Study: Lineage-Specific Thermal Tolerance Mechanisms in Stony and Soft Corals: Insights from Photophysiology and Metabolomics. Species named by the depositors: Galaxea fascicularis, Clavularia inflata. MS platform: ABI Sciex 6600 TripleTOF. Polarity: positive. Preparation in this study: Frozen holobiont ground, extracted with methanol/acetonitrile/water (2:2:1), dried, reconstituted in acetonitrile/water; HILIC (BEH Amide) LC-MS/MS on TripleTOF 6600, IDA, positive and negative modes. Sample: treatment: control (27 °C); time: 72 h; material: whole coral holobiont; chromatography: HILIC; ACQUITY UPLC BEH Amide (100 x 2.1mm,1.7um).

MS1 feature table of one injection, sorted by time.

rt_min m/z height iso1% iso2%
0.27 98.071 1.5e7 - -
0.28 125.082 1.2e7 - -
0.32 97.076 1.5e7 - -
0.32 95.061 1.0e7 - -
0.36 799.315 1.3e7 45 -
0.36 209.056 8.5e6 - -
0.36 782.288 5.1e6 - -
0.36 237.087 4.5e6 - -
0.37 630.241 1.2e7 37 -
0.37 818.311 7.3e6 - -
0.37 788.300 7.0e6 36 -
0.37 448.183 6.1e6 - -
0.37 488.165 6.0e6 - -
0.37 505.192 6.0e6 - -
0.37 518.225 5.3e6 - -
0.37 836.321 5.0e6 - -
0.37 943.358 4.1e6 52 -
0.37 957.374 3.1e6 - -
0.37 534.220 3.1e6 - -
0.37 523.204 2.8e6 - -
0.37 869.335 2.2e6 - -
0.37 587.197 2.1e6 - -
0.37 592.262 2.0e6 - -
0.37 711.272 1.9e6 - -
0.37 729.262 1.8e6 - -
0.38 928.320 1.3e7 49 -
0.38 392.145 1.1e7 - -
0.38 804.308 8.5e6 39 -
0.38 430.101 7.8e6 - -
0.38 744.288 6.2e6 - -
0.38 613.213 5.9e6 27 -
0.38 1014.357 5.5e6 62 -
0.38 414.127 4.9e6 - -
0.38 1000.341 4.9e6 47 -
0.38 423.188 4.7e6 - -
0.38 443.177 4.3e6 - -
0.38 525.139 4.2e6 - -
0.38 1058.384 4.0e6 52 -
0.38 1044.367 3.7e6 41 -
0.38 697.258 3.6e6 - -
0.38 364.114 3.5e6 - -
0.38 490.194 2.9e6 - -
0.38 147.931 2.7e6 - -
0.38 688.256 2.7e6 - -
0.38 509.164 2.7e6 - -
0.38 747.286 2.0e6 - -
0.38 531.221 2.0e6 - -
0.38 545.235 2.0e6 - -
0.38 689.279 1.5e6 - -
0.38 609.257 1.4e6 - -
0.39 889.309 1.3e7 50 16
0.39 933.335 1.2e7 42 -
0.39 914.304 1.1e7 50 17
0.39 919.317 1.1e7 50 -
0.39 875.293 9.9e6 51 -
0.39 1028.373 6.2e6 55 -
0.39 896.332 5.4e6 43 -
0.39 1042.388 4.5e6 66 -
0.39 674.241 4.0e6 - -
0.39 684.216 2.9e6 - -
0.39 572.162 2.3e6 - -
0.39 75.473 2.1e6 - -
0.39 661.249 1.4e6 - -
0.39 885.317 1.2e6 - -
0.40 439.182 1.5e7 23 -
0.40 538.207 1.3e7 - -
0.40 564.231 1.3e7 27 -
0.40 71.804 1.2e7 - -
0.40 757.267 9.4e6 40 28
0.40 640.187 7.0e6 25 -
0.40 492.162 5.6e6 - -
0.40 585.159 4.7e6 - -
0.40 641.221 4.7e6 - -
0.40 569.185 4.5e6 - -
0.40 225.112 4.3e6 - -
0.40 629.185 3.9e6 - -
0.40 707.240 3.5e6 - -
0.40 506.177 3.4e6 - -
0.40 71.916 3.4e6 - -
0.40 843.304 3.2e6 - -
0.40 425.167 2.9e6 - -
0.40 735.245 2.7e6 - -
0.40 422.156 2.6e6 - -
0.40 657.224 2.6e6 - -
0.40 656.161 2.4e6 - -
0.40 624.215 2.3e6 - -
0.40 775.241 2.2e6 - -
0.40 923.404 2.1e6 - -
0.40 368.109 1.8e6 - -
0.40 660.253 1.7e6 - -
0.40 858.323 1.5e6 - -
0.41 483.149 1.4e7 24 -
0.41 499.123 1.2e7 27 -
0.41 554.150 1.2e7 23 -
0.41 668.218 1.1e7 - -
0.41 528.183 1.1e7 27 -
0.41 524.162 9.7e6 - -
0.41 571.188 8.4e6 27 -
0.41 657.350 8.1e6 51 -
0.41 616.225 7.9e6 - -
0.41 516.173 6.9e6 - -
0.41 618.204 6.9e6 - -
0.41 532.168 6.6e6 - -
0.41 649.211 6.3e6 - -
0.41 542.199 6.2e6 - -
0.41 746.252 6.1e6 30 -
0.41 557.173 6.1e6 - -
0.41 479.166 5.6e6 - -
0.41 602.210 5.2e6 - -
0.41 610.200 5.1e6 - -
0.41 570.124 4.7e6 - -
0.41 407.120 4.2e6 - -
0.41 677.280 4.1e6 - -
0.41 559.166 4.0e6 - -
0.41 684.191 4.0e6 - -
0.41 654.209 3.6e6 - -
0.41 606.241 3.6e6 - -
0.41 690.273 3.2e6 - -
0.41 739.355 3.2e6 - -
0.41 515.139 3.2e6 - -
0.41 574.214 3.0e6 - -
0.41 576.206 3.0e6 - -
0.41 732.236 3.0e6 - -
0.41 564.204 3.0e6 - -
0.41 718.220 2.7e6 - -
0.41 378.129 2.5e6 - -
0.41 497.188 2.5e6 - -
0.41 453.162 2.4e6 - -
0.41 494.159 2.0e6 - -
0.41 71.803 2.0e6 - -
0.42 491.177 1.1e7 - -
0.42 632.184 8.2e6 - -
0.42 604.225 6.4e6 - -
0.42 665.242 6.1e6 - -
0.42 481.193 6.1e6 - -
0.42 522.139 5.0e6 - -
0.42 605.208 3.8e6 - -
0.42 801.294 3.7e6 - -
0.42 319.092 3.6e6 - -
0.42 787.279 3.3e6 - -
0.42 760.271 3.1e6 - -
0.42 483.208 3.1e6 - -
0.42 723.359 2.8e6 - -
0.42 547.204 2.0e6 - -
0.42 467.177 1.7e6 - -
0.42 723.274 1.6e6 - -
0.43 593.209 1.4e7 34 -
0.43 607.225 1.3e7 38 -
0.43 412.135 1.3e7 - -
0.43 395.108 1.2e7 25 -
0.43 532.302 1.2e7 32 -
0.43 654.263 9.3e6 - -
0.43 540.194 8.9e6 - -
0.43 488.276 8.9e6 - -
0.43 621.252 8.8e6 - -
0.43 559.143 7.8e6 - -
0.43 399.151 7.2e6 - -
0.43 356.145 6.9e6 - -
0.43 584.222 5.5e6 - -
0.43 477.198 5.1e6 - -
0.43 650.193 4.7e6 - -
0.43 429.162 3.7e6 - -
0.43 529.154 3.3e6 - -
0.43 607.189 2.9e6 - -
0.43 815.313 2.7e6 - -
0.43 86.476 2.6e6 - -
0.43 622.209 2.4e6 - -
0.43 369.067 2.4e6 - -
0.43 514.166 2.3e6 - -
0.43 508.202 2.2e6 - -
0.43 532.242 2.0e6 - -
0.43 460.112 1.9e6 - -
0.45 676.246 1.2e7 34 -
0.45 494.177 9.8e6 - -
0.45 496.155 7.4e6 - -
0.45 1026.393 6.1e6 - -
0.45 543.229 5.8e6 - -
0.45 520.241 5.6e6 - -
0.45 506.225 4.9e6 - -
0.45 533.235 4.9e6 - -
0.45 480.161 4.3e6 - -
0.45 857.321 3.7e6 - -
0.45 748.308 3.2e6 - -
0.45 511.205 2.0e6 - -
0.45 473.265 1.7e6 - -
0.46 468.161 6.6e6 - -
0.46 529.214 5.7e6 - -
0.46 648.213 5.6e6 - -
0.46 560.199 3.1e6 - -
0.46 496.281 3.0e6 - -
0.46 744.274 2.4e6 - -
0.46 730.260 2.2e6 - -
0.46 873.312 2.2e6 - -
0.46 154.014 1.4e6 - -
0.47 382.124 1.3e7 - -
0.47 493.157 1.1e7 - -
0.47 538.214 9.2e6 29 -
0.47 475.182 8.5e6 - -
0.47 580.302 8.3e6 47 -
0.47 482.177 6.3e6 - -
